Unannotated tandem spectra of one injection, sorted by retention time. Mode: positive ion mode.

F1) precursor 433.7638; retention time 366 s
very strong (50-100%): 62.9286,89.0593. strong (15-50%): 64.9269,67.0538,69.0693,70.0656,71.0491,71.0847,73.0281,77.0377,79.0533,81.0694,83.0852,87.0433,91.0535,95.0849,133.0857. medium (4-15%): 60.0805,93.0690,105.0684,107.0850,109.1008.

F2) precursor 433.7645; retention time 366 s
very strong (50-100%): 62.9286,89.0592. strong (15-50%): 64.9264,67.0538,69.0696,70.0648,71.0853,73.0283,77.0381,79.0542,81.0695,83.0851,85.1007,87.0432,91.0534,93.0692,95.0855,133.0860. medium (4-15%): 71.0486,105.0697,109.1004,123.0798.

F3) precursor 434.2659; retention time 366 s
very strong (50-100%): 62.9284,89.0592. strong (15-50%): 64.9265,67.0540,69.0693,70.0650,71.0485,71.0855,73.0279,77.0382,79.0534,81.0690,83.0850,85.1004,87.0435,91.0536,93.0692,95.0849,107.0846,133.0855. medium (4-15%): 105.0693,109.1012.

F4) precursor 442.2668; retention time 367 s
very strong (50-100%): 62.9287,89.0593. strong (15-50%): 60.0443,64.9268,67.0537,69.0694,70.0650,71.0848,73.0276,77.0383,79.0540,81.0699,83.0851,87.0433,88.0755,91.0537,95.0851,109.1000,133.0858. medium (4-15%): 71.0486,93.0690,107.0851.

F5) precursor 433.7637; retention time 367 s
very strong (50-100%): 62.9285,89.0593. strong (15-50%): 60.0439,64.9269,67.0538,69.0694,70.0651,71.0851,73.0281,77.0382,79.0531,81.0689,83.0847,85.1009,87.0435,91.0539,95.0848,133.0855. medium (4-15%): 71.0488,93.0693,107.0844,109.1001.

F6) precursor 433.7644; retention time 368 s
very strong (50-100%): 60.0439,62.9284,89.0592. strong (15-50%): 64.9267,67.0538,69.0691,70.0646,71.0848,73.0275,77.0380,79.0537,81.0689,83.0848,85.1002,87.0437,91.0534,95.0847,133.0854. medium (4-15%): 93.0684,97.1007,107.0843,109.1003.

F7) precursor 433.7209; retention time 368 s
very strong (50-100%): 60.0380,62.9223,89.0502. strong (15-50%): 60.0743,64.9200,67.0474,69.0627,70.0573,71.0779,73.0212,77.0308,79.0455,81.0614,83.0768,85.0924,87.0347,91.0444,93.0595,95.0751,109.0898,133.0722. medium (4-15%): 105.0594.

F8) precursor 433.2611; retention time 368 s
very strong (50-100%): 60.0439,62.9284,89.0593. strong (15-50%): 64.9269,67.0538,69.0691,70.0655,71.0851,73.0280,77.0380,79.0538,81.0692,83.0850,87.0434,91.0537,95.0843,133.0851. medium (4-15%): 65.0379,71.0487,85.1010,97.1006,109.1003.

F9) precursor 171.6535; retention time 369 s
very strong (50-100%): 60.0441,62.9285,89.0591. strong (15-50%): 64.9264,67.0538,69.0698,70.0645,71.0851,73.0277,77.0380,79.0537,81.0693,83.0849,87.0432,91.0541,95.0853,133.0853. medium (4-15%): 71.0491,85.1009,93.0690,109.0994,121.0997.

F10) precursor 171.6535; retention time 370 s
very strong (50-100%): 60.0440,62.9286,89.0593. strong (15-50%): 64.9265,67.0535,69.0696,70.0653,71.0850,73.0281,77.0380,81.0697,83.0850,85.1003,87.0438,91.0535,95.0851,133.0852. medium (4-15%): 60.0807,71.0487,79.0538,93.0692,107.0847.

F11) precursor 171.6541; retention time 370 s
very strong (50-100%): 89.0593. strong (15-50%): 60.0444,62.9288,64.9268,67.0535,69.0697,71.0851,77.0380,87.0437,91.0538,133.0852. medium (4-15%): 70.0649,71.0485,73.0280,79.0535,81.0693,83.0850,85.1011,93.0689,95.0850,107.0844,119.0845.

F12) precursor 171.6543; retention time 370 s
very strong (50-100%): 89.0591. strong (15-50%): 60.0440,62.9285,64.9267,67.0537,69.0695,70.0646,71.0488,71.0851,77.0380,81.0699,87.0438,91.0534,95.0848,133.0852. medium (4-15%): 60.0805,65.0380,73.0281,79.0536,83.0851,93.0688,109.1000.

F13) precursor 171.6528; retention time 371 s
very strong (50-100%): 89.0594. strong (15-50%): 60.0444,62.9285,64.9266,67.0537,71.0852,77.0379,87.0434,133.0857. medium (4-15%): 60.0807,69.0697,70.0652,71.0488,73.0282,79.0539,81.0695,83.0848,88.0748,91.0543,93.0688,95.0850,109.1001.

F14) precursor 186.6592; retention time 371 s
very strong (50-100%): 89.0594. strong (15-50%): 60.0440,62.9286,64.9266,67.0535,69.0698,70.0649,71.0853,77.0378,81.0698,87.0435,91.0537,95.0851,133.0854. medium (4-15%): 71.0487,73.0279,79.0537,83.0845,85.1008,93.0690,107.0844,109.1008.

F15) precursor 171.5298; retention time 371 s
very strong (50-100%): 89.0593. strong (15-50%): 60.0439,62.9287,67.0540,69.0694,71.0853,77.0384,133.0858. medium (4-15%): 60.0804,64.9267,70.0651,71.0496,73.0282,79.0536,81.0691,83.0849,85.1007,87.0434,91.0536,93.0687,95.0851,109.1005.

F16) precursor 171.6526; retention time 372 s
very strong (50-100%): 89.0592. strong (15-50%): 62.9283,67.0539,71.0848,133.0852. medium (4-15%): 60.0436,64.9265,69.0689,70.0651,71.0486,73.0281,77.0382,79.0536,81.0689,83.0854,85.1006,87.0434,91.0536,93.0689,95.0855,109.1007,121.0998.

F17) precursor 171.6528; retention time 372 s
very strong (50-100%): 89.0593. strong (15-50%): 62.9288,69.0694,71.0852,87.0434,133.0852. medium (4-15%): 60.0438,64.9267,65.0379,67.0538,70.0654,71.0485,73.0277,77.0380,79.0535,81.0690,83.0846,85.1004,91.0536,93.0689,95.0848,109.1005.

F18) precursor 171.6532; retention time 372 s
very strong (50-100%): 89.0593. strong (15-50%): 62.9285,69.0692,71.0852,87.0435,133.0851. medium (4-15%): 60.0442,60.0802,64.9266,67.0535,70.0650,71.0489,73.0281,73.0649,77.0384,79.0537,81.0691,83.0854,85.1007,91.0544,95.0847,109.1005.

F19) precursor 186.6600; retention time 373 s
very strong (50-100%): 89.0592. strong (15-50%): 62.9284,67.0538,71.0850,87.0440,133.0854. medium (4-15%): 60.0445,64.9265,69.0696,70.0647,71.0479,73.0279,77.0382,79.0538,81.0693,83.0850,85.1008,91.0538,93.0686,95.0849,105.0692,109.1001.

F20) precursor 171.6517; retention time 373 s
very strong (50-100%): 89.0593. strong (15-50%): 62.9285,71.0850,133.0850. medium (4-15%): 60.0438,60.0805,64.9267,67.0536,69.0697,70.0651,71.0485,73.0281,77.0381,79.0537,81.0688,83.0848,85.1012,87.0433,91.0538,93.0683,95.0845,109.1004.

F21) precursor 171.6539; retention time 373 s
very strong (50-100%): 89.0593. strong (15-50%): 62.9287,67.0537,71.0851,133.0853. medium (4-15%): 64.9268,69.0696,70.0649,71.0487,73.0278,73.0649,77.0381,79.0538,81.0693,83.0851,85.1004,87.0436,91.0542,93.0695,95.0850,97.0999,109.0999.

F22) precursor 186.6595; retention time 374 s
very strong (50-100%): 89.0593. strong (15-50%): 62.9286,133.0849. medium (4-15%): 60.0448,64.9268,67.0533,69.0694,70.0646,71.0492,71.0852,73.0281,77.0381,79.0538,81.0695,83.0849,85.1006,87.0435,90.0619,91.0538,93.0694,95.0851,109.1001.

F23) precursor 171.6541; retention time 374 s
very strong (50-100%): 89.0595. strong (15-50%): 62.9286,133.0853. medium (4-15%): 60.0448,60.0806,64.9266,67.0536,69.0694,70.0645,71.0489,71.0855,73.0283,77.0379,79.0536,81.0692,83.0847,85.1005,87.0438,91.0539,93.0689,95.0852,109.1008.

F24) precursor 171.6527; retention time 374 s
very strong (50-100%): 89.0593. strong (15-50%): 62.9285,71.0850,133.0854. medium (4-15%): 60.0440,60.0805,64.9267,67.0536,69.0695,70.0648,71.0487,73.0277,77.0378,79.0538,81.0695,83.0849,85.1007,87.0434,91.0538,93.0690,95.0849,109.1004.

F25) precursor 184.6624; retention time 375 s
very strong (50-100%): 89.0593. strong (15-50%): 62.9285,133.0850. medium (4-15%): 60.0448,60.0804,64.9267,67.0541,69.0695,70.0648,71.0490,71.0850,73.0283,77.0377,79.0535,81.0691,83.0846,85.1007,87.0439,91.0544,93.0694,95.0853.

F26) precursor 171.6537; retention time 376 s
very strong (50-100%): 89.0592. strong (15-50%): 62.9286,133.0857. medium (4-15%): 64.9266,67.0536,69.0699,70.0648,71.0488,71.0852,73.0282,77.0379,79.0539,81.0694,83.0853,85.1003,87.0436,90.0622,91.0540,93.0690,95.0856,109.1006.

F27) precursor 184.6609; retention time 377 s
very strong (50-100%): 89.0593. strong (15-50%): 62.9285. medium (4-15%): 64.9268,67.0536,69.0698,70.0645,71.0498,71.0851,73.0279,77.0383,79.0534,81.0693,83.0849,87.0438,90.0622,91.0543,93.0689,95.0851,109.1005,133.0854.

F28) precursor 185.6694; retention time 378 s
very strong (50-100%): 89.0593. strong (15-50%): 62.9285,133.0854. medium (4-15%): 60.0808,64.9268,67.0535,69.0695,70.0648,71.0853,73.0280,77.0384,79.0537,81.0691,83.0847,85.1003,87.0430,91.0538,93.0691,95.0846,107.0841,109.1006,184.0724.

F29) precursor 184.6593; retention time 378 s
very strong (50-100%): 89.0593. strong (15-50%): 62.9284. medium (4-15%): 64.9266,67.0539,69.0693,70.0649,71.0490,71.0852,73.0280,77.0381,79.0541,81.0693,83.0850,85.1007,87.0437,90.0635,91.0538,93.0690,95.0846,109.1004,133.0848.

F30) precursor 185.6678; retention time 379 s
very strong (50-100%): 89.0595. strong (15-50%): 62.9287. medium (4-15%): 60.0440,64.9266,67.0535,69.0696,70.0649,71.0488,71.0852,73.0277,77.0379,79.0535,81.0695,83.0848,85.1005,87.0434,91.0541,93.0690,95.0847,109.1004,133.0854.

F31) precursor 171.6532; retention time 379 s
very strong (50-100%): 89.0594. strong (15-50%): 62.9284,71.0846. medium (4-15%): 60.0801,64.9268,67.0542,69.0695,70.0646,71.0489,73.0282,77.0380,79.0541,81.0694,83.0859,85.1002,87.0434,91.0538,93.0688,95.0849,107.0845,109.1005,133.0852.

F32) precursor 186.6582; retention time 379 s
very strong (50-100%): 89.0593. strong (15-50%): 62.9285. medium (4-15%): 64.9268,67.0538,69.0695,70.0654,71.0487,71.0853,73.0283,77.0380,79.0541,81.0687,83.0847,85.1009,87.0438,90.0625,91.0539,93.0685,95.0846,109.1005,133.0858,184.0733.

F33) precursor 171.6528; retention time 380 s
very strong (50-100%): 89.0593. strong (15-50%): 62.9285,71.0851,133.0857. medium (4-15%): 64.9264,67.0537,69.0695,70.0651,71.0486,73.0280,77.0380,79.0537,81.0699,83.0844,85.1008,87.0436,91.0539,93.0691,95.0846,105.0695,107.0847,109.1008.

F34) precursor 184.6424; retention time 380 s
very strong (50-100%): 89.0505. strong (15-50%): 62.9225. medium (4-15%): 60.0392,60.0739,64.9203,65.0321,67.0470,69.0626,70.0577,71.0418,71.0780,73.0214,77.0305,79.0458,81.0613,83.0765,85.0922,87.0349,91.0449,95.0757,105.0590,133.0724.

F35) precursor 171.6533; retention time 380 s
very strong (50-100%): 89.0595. strong (15-50%): 62.9286,71.0852. medium (4-15%): 60.0445,60.0803,64.9265,67.0536,69.0695,70.0650,71.0489,73.0278,77.0383,79.0536,81.0692,83.0854,85.1006,87.0436,91.0538,93.0686,95.0845,109.1004,133.0862.

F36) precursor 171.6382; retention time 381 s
very strong (50-100%): 89.0512. strong (15-50%): 62.9229,67.0473,71.0786,133.0737. medium (4-15%): 60.0752,64.9205,69.0633,70.0585,71.0422,73.0210,77.0311,79.0463,81.0615,83.0772,85.0931,87.0357,91.0459,93.0606,95.0763,107.0749,109.0904.

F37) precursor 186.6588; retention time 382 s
very strong (50-100%): 89.0595. strong (15-50%): 62.9285,67.0535,69.0694,71.0849,81.0697,95.0847,133.0854. medium (4-15%): 60.0443,64.9268,70.0650,71.0490,73.0277,77.0383,79.0539,83.0848,85.1004,87.0433,91.0534,93.0691,107.0841,109.0999.

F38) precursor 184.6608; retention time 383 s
very strong (50-100%): 89.0592. strong (15-50%): 62.9284,64.9268,67.0537,69.0696,71.0852,77.0381,81.0690,95.0850. medium (4-15%): 60.0443,70.0646,71.0493,73.0276,79.0535,83.0852,85.1011,87.0435,91.0538,93.0688,97.1013,109.0998,133.0857.

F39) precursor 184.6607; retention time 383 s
very strong (50-100%): 89.0595. strong (15-50%): 62.9284,67.0536,69.0696,70.0651,71.0853,77.0380,81.0694,95.0848,133.0855. medium (4-15%): 60.0806,64.9265,71.0488,73.0280,79.0537,83.0851,85.1004,87.0430,91.0538,93.0687,109.0997,119.0841.

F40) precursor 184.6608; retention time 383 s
very strong (50-100%): 89.0592. strong (15-50%): 62.9285,64.9267,67.0537,69.0697,70.0650,71.0852,77.0380,81.0695,91.0534,95.0847,133.0861. medium (4-15%): 60.0437,71.0487,73.0286,79.0541,83.0846,85.1005,87.0438,93.0688,107.0843,109.1007.

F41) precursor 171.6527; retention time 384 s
very strong (50-100%): 89.0592. strong (15-50%): 62.9284,64.9266,67.0536,69.0692,71.0851,77.0384,81.0693,83.0844,91.0535,95.0847. medium (4-15%): 60.0443,60.0802,70.0645,73.0278,79.0539,85.1005,87.0440,93.0689,107.0842,109.1003,133.0853.

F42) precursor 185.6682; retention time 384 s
very strong (50-100%): 89.0593. strong (15-50%): 62.9286,64.9267,67.0538,69.0692,71.0851,77.0379,81.0693,91.0536,95.0850,133.0857. medium (4-15%): 60.0806,70.0645,73.0283,79.0536,83.0847,87.0427,93.0689,97.1003,105.0685,109.0999,184.0717.

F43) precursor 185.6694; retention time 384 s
very strong (50-100%): 89.0594. strong (15-50%): 62.9285,64.9266,67.0537,69.0694,71.0856,77.0380,81.0695,91.0537,95.0850,133.0859. medium (4-15%): 70.0647,71.0488,73.0278,79.0540,83.0850,87.0436,93.0691,97.1009,107.0848,109.1006,123.0799.

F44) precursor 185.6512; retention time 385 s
very strong (50-100%): 89.0507. strong (15-50%): 62.9228,64.9204,67.0474,69.0629,71.0783,77.0307,81.0618,85.0928,91.0453,95.0760,133.0730. medium (4-15%): 60.0745,70.0579,71.0420,73.0213,79.0459,83.0772,87.0352,93.0602,107.0749,109.0901.

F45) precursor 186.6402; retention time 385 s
very strong (50-100%): 89.0512. strong (15-50%): 62.9228,64.9208,67.0474,69.0630,70.0579,71.0786,77.0308,81.0622,83.0773,91.0454,95.0760,133.0732. medium (4-15%): 60.0748,71.0424,73.0213,79.0463,85.0929,87.0358,93.0604,109.0901,184.0565.

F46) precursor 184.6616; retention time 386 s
very strong (50-100%): 89.0592. strong (15-50%): 62.9287,64.9267,67.0539,69.0695,70.0645,71.0853,77.0380,81.0697,83.0849,85.1007,87.0436,91.0535,95.0847,133.0855. medium (4-15%): 60.0443,60.0804,71.0490,73.0279,79.0534,93.0689,109.1007.

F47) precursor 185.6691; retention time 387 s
very strong (50-100%): 89.0594. strong (15-50%): 62.9286,64.9268,67.0539,69.0697,70.0648,71.0850,73.0285,77.0380,79.0533,81.0696,83.0846,87.0436,91.0538,95.0846,109.1008,133.0855. medium (4-15%): 71.0484,85.1005,93.0692,121.0995,184.0723.

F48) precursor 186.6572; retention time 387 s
very strong (50-100%): 89.0592. strong (15-50%): 62.9285,64.9268,67.0539,69.0694,71.0851,73.0279,77.0380,81.0691,91.0537,95.0848,133.0844. medium (4-15%): 70.0656,71.0485,79.0538,83.0846,85.0999,87.0431,93.0687,105.0690,109.1002,121.0994.

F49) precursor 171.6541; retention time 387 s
very strong (50-100%): 89.0594. strong (15-50%): 62.9284,64.9267,67.0537,69.0696,70.0652,71.0852,73.0278,77.0377,79.0542,81.0693,83.0854,87.0431,91.0536,95.0854,133.0855. medium (4-15%): 60.0445,71.0484,85.1004,88.0753,93.0687,109.1002.

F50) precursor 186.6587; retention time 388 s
very strong (50-100%): 89.0594. strong (15-50%): 62.9287,64.9267,67.0534,69.0694,71.0852,73.0283,77.0382,79.0540,81.0695,83.0848,87.0436,91.0536,93.0687,95.0850,109.1008,133.0868. medium (4-15%): 70.0649,71.0487,85.1007,107.0845,123.0796.

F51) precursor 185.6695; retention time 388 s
very strong (50-100%): 89.0593. strong (15-50%): 62.9284,64.9267,67.0537,69.0693,71.0852,73.0281,77.0375,81.0694,91.0537,95.0845. medium (4-15%): 60.0446,70.0651,71.0490,79.0540,83.0851,85.1009,87.0441,93.0689,105.0690,109.1009,133.0866.

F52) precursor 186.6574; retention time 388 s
very strong (50-100%): 89.0591. strong (15-50%): 62.9284,64.9267,67.0536,69.0693,70.0649,71.0849,73.0280,77.0380,81.0696,83.0849,85.1004,91.0539,95.0849,109.1005,133.0863. medium (4-15%): 71.0487,79.0534,87.0431,93.0695,121.1002,184.0723.

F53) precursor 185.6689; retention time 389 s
very strong (50-100%): 89.0594. strong (15-50%): 62.9284,64.9264,67.0536,69.0695,70.0650,71.0484,71.0851,73.0275,77.0382,79.0538,81.0695,83.0854,85.1006,91.0534,95.0846,109.1003,133.0851. medium (4-15%): 60.0805,87.0435,93.0687,121.0999.

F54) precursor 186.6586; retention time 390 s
very strong (50-100%): 71.0850,89.0593. strong (15-50%): 62.9286,64.9265,67.0537,69.0694,70.0651,71.0486,73.0281,77.0378,79.0537,81.0694,83.0848,85.1004,87.0435,91.0536,95.0848,109.0998,133.0862. medium (4-15%): 93.0691,107.0846,184.0720.

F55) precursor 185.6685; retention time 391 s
very strong (50-100%): 89.0594. strong (15-50%): 62.9285,64.9268,67.0537,69.0693,70.0648,71.0487,71.0852,73.0278,77.0383,81.0695,83.0849,85.1004,87.0432,91.0539,93.0689,95.0849,109.1002,133.0853. medium (4-15%): 60.0807,97.1003,184.0721.

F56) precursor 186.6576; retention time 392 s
very strong (50-100%): 89.0593. strong (15-50%): 62.9288,64.9269,67.0539,69.0695,71.0851,73.0280,77.0378,81.0693,83.0847,85.1005,87.0443,91.0536,95.0854,109.1003,133.0854. medium (4-15%): 70.0646,71.0488,79.0534,93.0694,105.0691,107.0846.

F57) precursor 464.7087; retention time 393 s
very strong (50-100%): 89.0592. strong (15-50%): 62.9286,64.9268,67.0536,69.0691,70.0651,71.0484,71.0852,73.0278,77.0382,81.0691,83.0852,85.1010,87.0436,91.0538,95.0847,133.0856. medium (4-15%): 60.0807,79.0532,107.0844,109.1000,197.0804.

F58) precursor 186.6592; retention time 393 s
very strong (50-100%): 89.0592. strong (15-50%): 62.9283,64.9267,67.0536,69.0695,70.0651,71.0853,73.0279,77.0384,81.0694,83.0853,87.0433,91.0535,95.0847,109.1006,133.0853. medium (4-15%): 71.0485,79.0532,85.1006,93.0691,97.1006,107.0848.

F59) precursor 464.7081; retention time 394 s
very strong (50-100%): 89.0593. strong (15-50%): 62.9285,64.9265,67.0536,69.0696,71.0852,73.0280,81.0693,83.0847,85.1009,91.0538,95.0850,109.1005,133.0855. medium (4-15%): 60.0806,70.0649,71.0490,79.0541,87.0435,93.0690,107.0846,197.0793.

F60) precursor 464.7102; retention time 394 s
very strong (50-100%): 89.0591. strong (15-50%): 62.9287,64.9266,67.0534,69.0696,71.0850,73.0283,77.0381,79.0534,81.0692,83.0852,85.1007,87.0433,93.0692,95.0850,109.0995,133.0854. medium (4-15%): 60.0800,70.0647,71.0485,91.0536,197.0791.

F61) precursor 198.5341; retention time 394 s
very strong (50-100%): 89.0594. strong (15-50%): 60.0807,62.9285,64.9268,67.0536,69.0695,71.0488,71.0854,73.0275,77.0383,79.0536,81.0694,83.0851,91.0536,93.0695,95.0850,109.0999,133.0859. medium (4-15%): 70.0650,85.1007,87.0438,184.0729.

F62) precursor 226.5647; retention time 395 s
very strong (50-100%): 89.0591. strong (15-50%): 60.0802,62.9285,64.9264,67.0534,69.0696,71.0850,73.0277,77.0383,79.0538,81.0694,83.0847,87.0436,91.0536,95.0848,133.0851. medium (4-15%): 70.0650,71.0491,85.1002,107.0841,109.1002,197.0793.

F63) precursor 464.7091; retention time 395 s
very strong (50-100%): 89.0592. strong (15-50%): 60.0803,62.9285,64.9268,67.0539,69.0693,71.0490,71.0852,73.0276,77.0380,81.0698,83.0845,87.0437,91.0538,95.0848,133.0854,197.0801. medium (4-15%): 70.0650,85.1005,93.0691,107.0850,109.0999.

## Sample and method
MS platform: 6540 Q-TOF LC/MS
Preparation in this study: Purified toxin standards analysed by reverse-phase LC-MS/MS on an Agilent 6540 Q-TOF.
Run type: standard
Material: azaspiracid AZA-6
Dataset: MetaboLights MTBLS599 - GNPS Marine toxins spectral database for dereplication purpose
